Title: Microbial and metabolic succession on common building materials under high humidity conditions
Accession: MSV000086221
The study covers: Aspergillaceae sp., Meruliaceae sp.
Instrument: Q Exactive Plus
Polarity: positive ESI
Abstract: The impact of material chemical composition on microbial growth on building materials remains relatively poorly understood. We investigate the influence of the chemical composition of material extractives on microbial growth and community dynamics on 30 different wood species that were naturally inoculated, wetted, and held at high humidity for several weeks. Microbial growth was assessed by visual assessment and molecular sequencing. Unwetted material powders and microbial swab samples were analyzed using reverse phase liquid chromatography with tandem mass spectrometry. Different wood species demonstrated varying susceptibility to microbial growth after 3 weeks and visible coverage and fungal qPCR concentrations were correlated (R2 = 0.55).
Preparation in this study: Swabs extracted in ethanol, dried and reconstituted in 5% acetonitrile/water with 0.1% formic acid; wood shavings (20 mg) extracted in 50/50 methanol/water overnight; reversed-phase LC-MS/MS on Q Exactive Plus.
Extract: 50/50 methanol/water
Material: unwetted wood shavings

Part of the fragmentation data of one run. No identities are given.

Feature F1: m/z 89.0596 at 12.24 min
Tall	72.0443; 70.0651

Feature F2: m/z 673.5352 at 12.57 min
Tall	75.0260
Medium	328.2663; 304.2303; 286.2195; 117.0729; 93.0367
Short	89.0420; 76.0256

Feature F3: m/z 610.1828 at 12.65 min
Tall	355.0693; 285.0080; 281.0508; 221.0844; 149.0446; 73.0467
Medium	559.6052; 400.9873; 377.3960; 356.0717; 299.0613; 268.9781; 239.0941; 175.2246; 115.9649; 105.8499

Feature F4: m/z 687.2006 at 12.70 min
Tall	361.0250; 360.0276; 359.0278; 357.0654; 343.0156; 342.0181; 341.0167; 221.0840; 149.0447; 117.0729
Medium	431.0892; 362.0248; 356.0700; 355.0690; 344.0171; 328.2666; 287.0063; 286.2191; 285.0106; 226.1803; 225.0434; 223.0825

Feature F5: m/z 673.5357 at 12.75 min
Tall	117.0728; 75.0260
Medium	328.2656; 304.2293; 286.2190; 93.0365
Short	89.0415

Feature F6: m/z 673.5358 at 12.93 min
Tall	75.0261
Medium	328.2667; 304.2301; 286.2199; 117.0729; 93.0367

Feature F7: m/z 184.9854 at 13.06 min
Tall	167.0996; 143.0633
Medium	169.0785; 168.1005; 75.0259; 69.0447
Short	93.0366

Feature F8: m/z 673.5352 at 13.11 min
Tall	117.0729; 75.0260
Medium	328.2657; 304.2297; 286.2193; 93.0365
Short	89.0417

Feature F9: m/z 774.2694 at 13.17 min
Tall	225.0425; 222.0847; 221.0839; 149.0446
Medium	362.2382; 361.2396; 299.0616; 282.0515; 281.0506; 239.0948; 227.0418; 227.0214; 226.0433; 223.0804; 209.0120; 167.0550; 150.0450; 73.0467
Short	360.2361; 283.0484; 221.1046; 151.0417

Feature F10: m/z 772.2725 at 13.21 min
Tall	360.2368; 281.0509; 225.0427; 221.0841; 149.0448
Medium	361.2392; 328.2664; 299.0614; 295.1026; 282.0536; 239.0946; 227.0224; 222.0851; 209.0117; 167.0555
Short	369.1207; 355.0693; 300.0608; 286.2202; 163.0605; 150.0455

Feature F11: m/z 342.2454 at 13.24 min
Tall	301.1403; 75.0260
Medium	256.2092; 183.1746; 140.8289; 137.9682; 117.0726; 86.9779; 79.9750; 79.9698; 64.0172

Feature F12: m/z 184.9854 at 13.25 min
Tall	167.0996; 143.0633
Medium	169.0793; 168.1009; 75.0260; 69.0447

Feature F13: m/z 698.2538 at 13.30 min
Tall	225.0426; 221.0841; 149.0448
Medium	299.0608; 295.1036; 281.0509; 239.0948; 227.0223; 222.0838; 209.0114; 207.0325; 73.0467
Short	226.0428; 167.0557

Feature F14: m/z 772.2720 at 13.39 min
Tall	360.2373; 225.0424; 221.0840; 149.0447
Medium	361.2388; 328.2669; 299.0619; 295.1028; 281.0512; 239.0954; 209.0114; 73.0466
Short	757.3348; 503.1964; 327.2249; 227.0227; 222.0853; 221.1046; 199.9070; 167.0562; 124.9480; 94.9714

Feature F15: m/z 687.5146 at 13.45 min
Tall	117.0730; 75.0260
Medium	328.2649; 286.2200; 226.1799; 93.0367; 73.0466
Short	662.4841; 360.2346; 342.2451; 304.2300; 300.2005; 270.1344; 225.0414; 223.0806; 221.0842; 183.1740; 149.0450; 89.0416

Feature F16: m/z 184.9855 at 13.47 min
Tall	167.0998; 143.0635
Medium	75.0260; 69.0447
Short	169.0788; 156.8018; 142.9748; 84.9991; 79.0147

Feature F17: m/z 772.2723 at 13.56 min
Tall	360.2374; 225.0425; 221.0841; 149.0448
Medium	361.2399; 299.0614; 281.0514; 239.0948; 227.0230; 222.0851; 209.0119; 167.0556; 73.0468
Short	695.2008; 328.2670; 295.1029; 286.2194; 240.0951; 226.0435; 150.0444; 91.0572; 75.0258

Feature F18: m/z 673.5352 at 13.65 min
Tall	75.0260
Medium	328.2662; 304.2303; 286.2195; 117.0729
Short	93.0365

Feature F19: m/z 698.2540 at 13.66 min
Tall	225.0426; 221.0842; 149.0448
Medium	299.0613; 295.1030; 281.0510; 239.0945; 227.0219; 222.0853; 209.0116; 167.0559; 73.0468
Short	282.0516; 226.0437; 210.9913; 207.0323

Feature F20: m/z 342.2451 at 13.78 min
Tall	301.1407; 75.0260
Medium	191.0504; 117.0729; 93.0368
Short	87.0943

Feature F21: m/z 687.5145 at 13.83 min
Tall	117.0727; 75.0260
Medium	286.2174; 226.1801
Short	579.5764; 366.6703; 343.0168; 341.0173; 328.2668; 304.2267; 221.0848; 149.0445; 111.0559; 102.0983; 93.0364; 86.0449

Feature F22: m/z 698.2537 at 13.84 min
Tall	225.0425; 221.0840; 149.0447
Medium	299.0612; 295.1022; 281.0506; 239.0947; 227.0218; 222.0851; 209.0112; 167.0552; 73.0467
Short	282.0521; 229.0017; 226.0436; 210.9909; 207.0325; 150.0448

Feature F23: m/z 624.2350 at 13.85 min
Tall	225.0426; 221.0840; 149.0446
Medium	299.0613; 295.1034; 281.0510; 239.0944; 227.0215; 222.0848; 209.0115; 73.0468
Short	226.0428; 210.9908; 207.0318; 167.0556

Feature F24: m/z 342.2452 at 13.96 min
Tall	301.1405; 75.0260
Medium	117.0731; 93.0365
Short	311.7973; 256.2068; 251.8077; 245.0798; 160.1881; 59.9390

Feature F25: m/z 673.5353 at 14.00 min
Tall	117.0729; 75.0260
Medium	328.2660; 304.2300; 286.2192; 93.0364
Short	89.0416

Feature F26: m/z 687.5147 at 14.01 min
Tall	117.0730; 75.0260
Medium	286.2193; 226.1802
Short	650.4786; 627.0266; 597.9834; 328.2681; 326.2660; 304.2302; 268.9412; 232.1503; 113.9564; 93.0369; 73.0468

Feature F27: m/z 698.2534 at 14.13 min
Tall	281.0505; 225.0427; 221.0842; 149.0447
Medium	299.0617; 295.1020; 239.0944; 227.0212; 222.0851; 210.9909; 209.0117; 167.0552; 73.0467
Short	282.0516; 225.0641; 207.0311

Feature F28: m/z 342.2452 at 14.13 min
Tall	301.1417; 75.0260
Medium	226.1794; 117.0731
Short	256.2112; 202.9070; 160.8539; 108.8618; 95.0852; 93.0365; 89.0417; 64.0548; 64.0071

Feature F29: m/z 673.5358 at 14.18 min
Tall	117.0729; 75.0260
Medium	328.2649; 304.2300; 286.2190; 93.0364
Short	89.0414

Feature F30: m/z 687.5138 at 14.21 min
Tall	117.0730; 75.0260
Medium	286.2188; 226.1796
Short	460.0463; 328.2669; 304.2298; 183.1727; 93.0363; 89.0411; 73.0466

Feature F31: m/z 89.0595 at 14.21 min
Tall	72.0808; 72.0442; 70.0650; 50.9489; 50.0506

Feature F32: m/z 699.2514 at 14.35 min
Tall	225.0423; 221.0844; 149.0448
Medium	299.0615; 295.1025; 281.0514; 239.0949; 227.0229; 226.0439; 222.0851; 209.0122; 73.0469
Short	628.8367; 564.0019; 305.8612; 269.2644; 261.8327; 201.2374; 128.8730; 82.8899; 80.0200; 76.0021

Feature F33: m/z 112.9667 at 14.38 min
Tall	89.0017; 81.9958; 79.9966
Medium	100.9564; 91.0010; 72.9903; 72.9370

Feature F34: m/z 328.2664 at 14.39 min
Tall	246.8622; 75.0260
Medium	304.2312; 286.2197; 264.8722; 263.8743; 245.8631; 236.8781; 235.8815; 218.8666; 217.8692; 208.8828; 207.8867; 190.8732; 189.8759; 117.0730; 98.9839; 93.0368; 84.9596
Short	303.7455; 287.2196; 242.2311

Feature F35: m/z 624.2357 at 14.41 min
Tall	225.0427; 221.0843; 149.0448
Medium	299.0614; 295.1031; 281.0506; 239.0956; 227.0224; 222.0854; 210.9911; 209.0113; 73.0467
Short	226.0434

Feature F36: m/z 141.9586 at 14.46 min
Tall	79.0177; 70.0125; 61.0074
Medium	113.9636; 100.9567; 56.9650
Short	126.9721; 118.9670; 108.9612; 97.9686; 86.0255; 77.0202

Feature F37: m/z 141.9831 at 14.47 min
Tall	79.0177; 70.0125; 61.0074
Medium	113.9635; 56.9650
Short	126.9721; 108.9615; 102.0130; 100.9567; 88.0231; 86.0256; 77.0202; 67.9348

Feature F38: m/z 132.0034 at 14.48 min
Tall	117.9594; 115.9639; 113.9636; 88.0041; 78.9989
Medium	114.9659; 105.0698; 98.9612; 89.0018; 83.9967; 79.9966; 75.0260; 72.9370
Short	129.9796; 127.9641; 100.9567; 100.0143; 97.0094; 95.0119; 86.0067; 84.9944; 69.9936

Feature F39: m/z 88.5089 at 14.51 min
Tall	72.0442; 70.0649
Medium	77.0956; 56.9651

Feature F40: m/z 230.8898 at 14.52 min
Tall	189.0205; 175.0387; 163.0053; 105.9628
Medium	219.8765; 191.0226; 160.9739; 157.0497; 149.9528; 147.9519; 145.0169; 144.9949; 137.9646; 130.9788; 116.9633; 103.9621; 102.9539; 100.9683; 96.9608; 84.9596; 70.9576

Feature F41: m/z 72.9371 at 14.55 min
Tall	61.9740; 61.8122; 59.5475; 55.0544

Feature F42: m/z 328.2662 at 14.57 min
Tall	264.8729; 246.8622; 236.8781; 218.8674; 98.9841; 75.0260
Medium	286.2202; 208.8831; 190.8723; 172.8617; 117.0731
Short	304.2301; 278.8894; 263.8750; 245.8654; 222.8990; 208.8164; 204.8911; 202.7659; 199.0990; 102.9109; 93.0366

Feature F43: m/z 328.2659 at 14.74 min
Tall	264.8722; 246.8617; 236.8778; 218.8669; 208.8826; 190.8720; 98.9839; 75.0259
Medium	286.2185; 172.8619; 117.0729
Short	304.2310; 278.8879; 245.8657; 222.8983; 189.8760; 93.0364

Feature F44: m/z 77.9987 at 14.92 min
Tall	63.9978
Medium	65.2967; 63.9586; 62.8592; 61.0107; 57.4224; 55.7581; 54.5068; 52.9082

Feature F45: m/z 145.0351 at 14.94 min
Tall	122.0191; 121.9660; 104.0085; 103.9555
Medium	136.0347; 131.9614; 100.0756; 84.9596; 72.0091; 63.0039; 62.9292
Short	135.9819; 126.9715; 82.0652; 81.0140; 78.9968; 60.9866
